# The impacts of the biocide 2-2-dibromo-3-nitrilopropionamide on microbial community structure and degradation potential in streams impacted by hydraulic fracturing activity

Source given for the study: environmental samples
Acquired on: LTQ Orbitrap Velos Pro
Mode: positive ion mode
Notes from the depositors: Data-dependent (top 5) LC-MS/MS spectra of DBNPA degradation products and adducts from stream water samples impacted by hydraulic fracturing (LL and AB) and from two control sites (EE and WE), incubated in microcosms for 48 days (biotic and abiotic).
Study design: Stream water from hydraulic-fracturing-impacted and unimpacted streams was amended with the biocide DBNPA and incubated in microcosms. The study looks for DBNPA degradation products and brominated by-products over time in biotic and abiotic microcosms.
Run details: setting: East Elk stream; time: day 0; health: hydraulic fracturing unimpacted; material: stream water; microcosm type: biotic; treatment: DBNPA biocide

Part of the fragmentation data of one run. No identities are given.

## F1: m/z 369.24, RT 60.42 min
337.212,100
351.069,78
350.066,35
210.149,10
242.175,7
228.160,5

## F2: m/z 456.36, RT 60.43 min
437.339,100
456.357,79
338.234,11
210.168,11
438.342,10
209.165,8
228.175,7
337.232,7
419.329,4
435.333,4
211.172,4
227.195,4

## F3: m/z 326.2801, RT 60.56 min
209.165,100
308.270,92
210.149,85
227.175,41
182.154,8
100.112,8
199.217,6

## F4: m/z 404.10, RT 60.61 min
372.247,100
371.244,63
386.085,23
370.242,18
340.221,16
339.219,10
338.216,6
386.263,5

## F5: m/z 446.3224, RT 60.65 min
429.071,100
429.286,64
430.074,14
402.191,10
203.118,8
431.087,8
402.079,6
403.093,6
411.057,6
234.113,5
412.045,5
384.071,5
354.237,5
305.183,4
155.203,4
205.135,4
367.777,4

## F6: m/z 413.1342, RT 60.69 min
396.070,100
395.066,71
369.079,14
396.128,13
397.071,10
306.076,7
324.085,7
342.095,6
175.003,6
341.092,6
323.081,6
386.067,4

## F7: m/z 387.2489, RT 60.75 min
369.238,100
337.212,45
355.223,32

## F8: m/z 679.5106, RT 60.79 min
661.506,100
662.509,44
435.336,24
452.363,13
336.230,12
679.516,9
562.400,8
643.495,7
326.282,7
436.320,6
209.166,6
453.346,6
569.479,4

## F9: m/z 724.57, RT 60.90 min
524.117,100
670.062,62
679.411,61
523.113,49
506.106,33
671.065,16
505.102,11
709.356,9
678.115,8
679.120,8
616.177,8
650.903,7
490.029,7
719.987,7
707.086,7
697.134,6
283.913,6
325.013,6

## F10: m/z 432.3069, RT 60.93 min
414.080,100
387.180,29
387.090,20

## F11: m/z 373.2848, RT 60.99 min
264.232,100
355.223,74
247.206,72
355.275,47
246.222,32
337.212,23
229.195,19
373.285,7
303.207,6

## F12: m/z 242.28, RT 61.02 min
186.222,100
142.159,73
184.206,40
210.149,34

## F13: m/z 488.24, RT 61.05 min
443.186,100
369.149,92
425.175,78
211.055,58
179.065,38
327.138,37
201.112,27
351.138,26
275.149,25
295.112,24
215.128,23
285.091,21
253.102,18
309.127,17
469.187,14
159.102,13
257.139,12
235.091,12

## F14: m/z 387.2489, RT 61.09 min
370.242,100
356.226,29
338.216,17
370.091,11
369.238,9
355.223,4

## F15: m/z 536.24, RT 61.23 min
491.181,100
325.141,33
417.144,20
435.155,18
361.118,16
517.066,16
251.104,15
269.071,13
368.076,12
343.107,12
177.068,10
518.964,10
518.069,9
518.037,9
233.138,8
241.083,8
333.087,7
215.128,7

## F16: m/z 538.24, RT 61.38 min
493.178,100
325.141,22
419.141,22
253.102,21
327.138,20
251.105,20
363.115,17
437.152,16
271.068,12
345.104,11
335.084,9
243.036,6
289.078,6
177.068,6
179.065,6
519.073,6
241.084,5
215.128,5

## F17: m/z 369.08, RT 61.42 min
350.066,100
351.069,66
337.212,36

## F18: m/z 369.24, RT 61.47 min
337.212,100
351.069,62
350.066,26
210.149,11
242.175,7
228.160,5

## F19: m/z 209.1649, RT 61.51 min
100.112,100
139.087,98
127.087,64
110.060,12
83.086,6
192.138,6
96.081,5

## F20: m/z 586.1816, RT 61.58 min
541.124,100
568.116,12
568.880,11
558.092,6

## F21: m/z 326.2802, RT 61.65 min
209.165,100
308.270,94
210.149,87
227.176,44
308.221,8
182.154,8
199.217,8
100.112,7
309.254,4

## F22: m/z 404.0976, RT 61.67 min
372.247,100
371.244,73
386.085,18
370.242,18
340.221,15
339.218,9
338.216,6
369.238,4

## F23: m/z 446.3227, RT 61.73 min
429.072,100
429.286,53
430.074,17
411.060,13
384.072,10
386.085,7
345.120,5
340.876,5
235.178,5
239.851,5
388.927,5
138.941,5
359.915,5
326.326,5
178.062,5

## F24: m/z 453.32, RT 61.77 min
435.333,100
336.228,13
209.165,13
226.192,6

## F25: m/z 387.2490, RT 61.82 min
369.238,100
337.212,46
355.223,32
227.176,4

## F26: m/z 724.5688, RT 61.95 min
524.119,100
679.415,77
670.063,50
523.116,43
506.109,30
671.067,22
505.104,15
679.123,14
453.337,13
707.089,13
720.000,12
689.082,8
350.068,7
706.154,7
616.174,6
650.900,6
219.962,6
498.961,6

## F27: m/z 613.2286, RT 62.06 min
595.407,100
201.102,29
581.391,23
595.161,20
505.102,17
337.213,17
568.173,17
563.383,14
368.077,13
413.076,10
590.363,10
590.331,9
369.240,9
596.115,7
568.078,6
567.445,5
355.224,5
303.034,5

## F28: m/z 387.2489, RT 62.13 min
370.242,100
356.226,25
338.216,17
369.238,15
355.222,5

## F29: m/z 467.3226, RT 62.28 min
449.312,100
449.349,42
337.212,21
354.239,20
425.218,11
336.228,9
449.077,6
210.149,5
450.025,4

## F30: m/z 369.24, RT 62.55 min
337.212,100
351.069,77
350.066,29
210.149,11
242.175,6
228.159,5

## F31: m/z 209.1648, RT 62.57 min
139.087,100
100.112,91
127.087,66
110.060,11
192.138,6
96.081,6
83.086,5

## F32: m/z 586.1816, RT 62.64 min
541.124,100
568.115,17
541.394,12
568.881,11
558.094,6

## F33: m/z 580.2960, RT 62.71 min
450.207,100
346.159,55
432.197,54
364.170,49
536.245,41
345.156,39
518.233,35
363.167,35
449.204,28
259.119,23
260.122,18
431.193,16
277.129,12
278.132,11
155.071,11
241.108,8
242.112,5
191.092,4

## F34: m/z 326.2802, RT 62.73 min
209.165,100
308.270,97
210.149,88
227.175,46
294.206,43
182.154,9
100.112,8
199.217,8
309.254,5
182.190,5

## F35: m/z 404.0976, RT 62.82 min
372.247,100
371.245,81
386.085,23
370.242,22
340.221,16
339.218,11
338.216,10
386.262,5
369.238,5

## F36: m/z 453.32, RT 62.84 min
435.334,100
336.229,16
209.165,15
226.192,8
210.149,5
417.323,4

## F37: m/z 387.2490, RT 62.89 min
369.238,100
337.212,38
355.223,31

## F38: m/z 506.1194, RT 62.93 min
412.047,100
487.094,49
413.051,40
384.052,29
488.098,28
385.055,9
461.117,5

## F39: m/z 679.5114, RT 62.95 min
661.506,100
662.509,44
435.336,24
452.363,13
336.230,12
562.400,8
643.495,7
326.282,7
209.166,6
436.320,6
453.346,6
679.516,6
569.479,4

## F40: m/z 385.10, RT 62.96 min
226.253,100
368.077,46
243.280,11
356.056,9
210.149,8
353.316,7
175.003,6
367.092,5
313.097,4

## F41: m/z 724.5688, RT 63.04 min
524.117,100
679.411,88
523.114,51
670.063,47
706.811,30
506.107,30
707.091,21
505.104,18
719.997,14
671.066,13
689.080,10
337.206,9
679.119,9
699.421,9
721.004,8
364.115,8
369.337,8
603.975,7

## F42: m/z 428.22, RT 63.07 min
179.065,100
141.091,81
221.076,30
253.102,29
235.091,27
177.049,25
165.049,25
411.061,22
400.046,21
215.128,21
151.034,20
225.070,20
169.044,19
149.018,18
399.060,17
159.102,16
163.034,13
365.231,12

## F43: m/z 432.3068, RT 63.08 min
414.080,100
387.180,40
387.091,22
369.170,5

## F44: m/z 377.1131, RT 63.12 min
349.082,100
331.071,19
321.051,14

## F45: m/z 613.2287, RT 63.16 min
595.406,100
201.102,55
534.070,41
413.077,41
505.103,28
581.390,24
568.173,19
595.165,18
506.073,16
594.975,16
337.212,16
594.418,16
369.239,13
567.447,13
368.077,13
535.074,12
563.379,12
355.221,10

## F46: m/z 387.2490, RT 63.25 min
370.242,100
370.071,58
356.226,27
338.216,22
369.238,19
355.223,7

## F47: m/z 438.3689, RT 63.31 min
393.311,100
338.235,55
412.082,45
419.329,34
337.232,27
339.237,23
227.195,22
420.332,10
424.092,10
226.192,10
228.198,10
210.168,8
411.099,7
376.081,7
410.077,7
395.126,7
209.165,6
336.227,5

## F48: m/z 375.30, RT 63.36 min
266.248,100
249.221,51
357.290,42
231.211,23
375.301,8
305.222,6
248.238,5

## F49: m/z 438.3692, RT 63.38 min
412.094,100
422.114,75
202.050,20
394.082,12
395.067,10
366.088,8
265.061,6
394.140,6
394.315,5
331.071,5

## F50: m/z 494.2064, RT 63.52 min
449.151,100
449.100,31
393.088,22
477.110,7
363.167,4

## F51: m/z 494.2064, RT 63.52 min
477.110,100
477.074,17
467.052,16
459.100,13
384.051,6
450.155,6
449.045,5
402.064,5

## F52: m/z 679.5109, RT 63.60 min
661.506,100
679.516,37
662.509,36
435.336,24
452.363,15
336.230,13
643.495,9
562.400,9
326.282,8
436.320,7
209.166,6
453.346,6
569.479,4

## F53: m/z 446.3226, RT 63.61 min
401.173,100
429.072,28
383.087,6
428.091,6
383.244,4
428.040,4

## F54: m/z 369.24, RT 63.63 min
351.069,100
337.212,78
350.066,23
210.149,8
242.175,4

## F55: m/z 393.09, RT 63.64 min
375.301,100
337.024,31
374.289,7
357.290,4

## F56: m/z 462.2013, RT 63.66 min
177.068,100
417.144,82
251.104,22
361.118,17
343.107,15
175.052,14
287.081,11
269.070,11
233.094,9
453.344,9
163.052,7
259.050,6
399.236,5
307.131,5
354.076,4
417.262,4

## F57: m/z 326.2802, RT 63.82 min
209.165,100
210.149,91
308.270,86
227.175,42
317.050,11
182.154,10
294.206,9
100.112,7
307.985,7
304.060,6
199.217,5
309.253,4

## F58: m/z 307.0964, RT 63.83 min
121.028,100
213.055,99
214.058,51
201.102,23
209.165,23
122.032,21
290.045,17
226.191,9
202.106,8
298.084,6
182.190,5
100.112,4
289.992,4

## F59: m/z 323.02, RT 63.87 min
304.024,100
305.028,26
295.024,12
323.019,11
251.034,9

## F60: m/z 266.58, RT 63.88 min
253.065,100
244.060,34
245.058,17

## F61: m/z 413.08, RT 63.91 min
395.066,100
413.077,49
368.077,25
384.050,9
395.125,9
394.083,9
323.082,8
341.092,7

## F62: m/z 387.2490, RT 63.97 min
369.238,100
337.212,39
355.223,32

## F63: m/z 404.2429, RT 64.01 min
387.098,100
373.248,17
378.039,8
225.737,8
174.847,7
306.967,7
304.351,6
218.848,6
173.091,6
301.826,6
110.012,5
148.835,5
147.908,5

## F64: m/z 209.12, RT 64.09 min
135.080,100
139.087,15
100.112,14
127.087,9

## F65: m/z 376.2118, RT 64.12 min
349.082,100
331.071,20
321.051,14
209.117,5

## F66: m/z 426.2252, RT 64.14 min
398.066,100
397.082,44
380.056,34
408.087,18
417.097,18
407.038,16
141.091,15
177.068,14
398.112,12
396.047,11
399.060,9
379.070,9
408.322,8
209.165,8
397.032,7
408.298,7
395.045,7
409.084,7

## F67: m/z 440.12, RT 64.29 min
412.093,100
440.124,75
422.113,71
202.050,22
413.077,14
395.066,13
394.082,13
395.124,12
366.087,9
265.061,7
423.117,7

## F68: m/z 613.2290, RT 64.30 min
594.977,100
595.406,81
595.980,34
201.102,27
568.173,18
595.163,17
505.104,15
369.238,13
368.076,13
337.212,12
581.390,12
567.447,11
568.113,11
413.078,10
563.378,10
595.114,9
585.141,6
590.357,6

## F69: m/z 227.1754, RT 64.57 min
210.168,100
164.145,12
100.112,4

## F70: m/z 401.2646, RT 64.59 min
370.242,100
338.216,21
369.239,15
384.258,5

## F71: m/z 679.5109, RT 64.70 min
661.506,100
679.516,51
662.509,38
435.336,25
452.363,16
336.231,13
643.496,10
562.400,10
436.320,8
326.283,8
209.166,6
453.346,6
569.479,4
552.452,4
663.514,4

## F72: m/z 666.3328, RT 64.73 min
450.205,100
345.155,99
432.195,98
536.242,97
346.158,90
518.231,87
431.191,54
449.202,53
259.118,42
364.169,35
622.279,31
604.268,31
363.165,30
535.241,27
241.107,26
517.228,25
260.121,24
328.147,14

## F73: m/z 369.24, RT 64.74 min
351.069,100
337.212,69
350.066,17
210.149,7

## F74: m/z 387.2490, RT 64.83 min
370.242,100
356.226,24
338.216,20
369.238,17
373.092,9
370.091,6
279.029,5
355.223,5
337.212,4
